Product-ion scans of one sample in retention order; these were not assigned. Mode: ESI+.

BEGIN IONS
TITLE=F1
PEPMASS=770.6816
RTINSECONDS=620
55.0593 1
83.0885 1
100.1127 23
184.0737 6
341.1668 2
341.1823 2
342.1773 4
369.3522 2
370.3557 1
770.6812 100
END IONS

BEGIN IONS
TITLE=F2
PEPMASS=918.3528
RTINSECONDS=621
611.9060 4
612.8851 30
613.8903 100
614.8983 29
615.8957 3
915.4163 2
918.3492 76
END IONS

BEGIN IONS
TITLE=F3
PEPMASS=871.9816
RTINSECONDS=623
163.1456 16
247.2496 6
250.2475 26
252.2682 19
262.2552 26
572.5620 54
572.5901 88
574.6018 49
576.5031 29
598.5947 100
600.6104 90
600.6300 20
784.5801 92
784.6068 34
854.8204 60
END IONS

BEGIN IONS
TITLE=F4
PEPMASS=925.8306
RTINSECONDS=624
287.2387 5
313.2552 8
314.2571 4
339.2899 8
340.2928 4
341.3052 5
577.5183 68
578.5220 100
603.5328 36
604.5378 68
605.5500 9
606.5534 16
623.5013 8
624.5062 16
625.5151 24
626.5204 45
627.5331 6
628.5362 11
651.5334 10
652.5358 27
890.7693 5
908.7781 50
END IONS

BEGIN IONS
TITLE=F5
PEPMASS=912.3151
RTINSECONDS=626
287.2229 1
591.5316 6
601.5170 1
606.8386 1
607.8541 17
608.8561 22
609.8705 20
610.8698 14
611.8788 12
612.8840 7
613.5168 1
613.8901 2
613.9183 1
614.6278 2
625.5045 2
894.8489 4
894.8730 4
895.7446 2
895.7692 1
905.7439 5
909.4173 1
912.3118 100
END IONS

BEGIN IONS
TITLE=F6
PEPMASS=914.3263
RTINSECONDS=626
264.2668 1
265.2675 1
592.5399 5
608.8550 2
608.8767 1
609.8649 26
610.8701 28
611.8782 23
612.8849 14
613.8878 4
613.9119 1
614.5410 1
615.6246 1
626.5089 1
629.5930 1
631.6287 1
895.8651 11
896.7809 1
896.8796 1
897.7740 1
911.4231 1
914.3263 100
END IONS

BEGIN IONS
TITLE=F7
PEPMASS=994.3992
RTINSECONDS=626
88.1093 19
100.1107 100
END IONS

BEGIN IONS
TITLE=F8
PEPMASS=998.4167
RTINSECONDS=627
88.1139 3
100.1136 4
102.1286 1
355.0686 2
429.0880 2
445.1117 1
963.2286 1
998.4143 100
END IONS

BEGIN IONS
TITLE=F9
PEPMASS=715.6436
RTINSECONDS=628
135.1163 2
147.1170 2
149.1322 1
161.1316 3
162.1361 1
175.1483 2
189.1640 1
203.1794 1
233.2255 1
243.2101 2
244.2149 1
257.2299 1
259.2367 1
260.2435 1
369.3512 85
370.3539 100
698.6006 3
END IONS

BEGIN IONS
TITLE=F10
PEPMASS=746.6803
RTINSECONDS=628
74.0978 3
83.0860 1
100.1132 31
184.0723 8
317.1634 1
317.1785 1
318.1784 1
369.3614 2
370.3477 1
605.5496 2
746.6743 100
END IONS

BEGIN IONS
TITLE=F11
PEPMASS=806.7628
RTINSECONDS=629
184.0726 67
507.4745 22
509.4908 67
523.4781 5
533.4904 64
533.5642 5
535.5062 33
537.5128 6
537.5298 12
547.4736 12
549.4854 4
561.5229 62
563.5309 23
563.5526 6
577.5281 8
589.5297 4
589.5555 14
645.6130 8
746.5407 14
789.7158 10
789.7411 13
806.7582 100
END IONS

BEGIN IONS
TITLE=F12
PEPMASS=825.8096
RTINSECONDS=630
239.2369 2
523.4726 5
524.4754 11
551.5034 57
552.5065 100
579.5345 5
580.5381 10
608.5698 2
END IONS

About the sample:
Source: Homo sapiens
Treatment: peak exercise
Method: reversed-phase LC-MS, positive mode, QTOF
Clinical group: scleroderma, low risk of PAH
Material: plasma
Study: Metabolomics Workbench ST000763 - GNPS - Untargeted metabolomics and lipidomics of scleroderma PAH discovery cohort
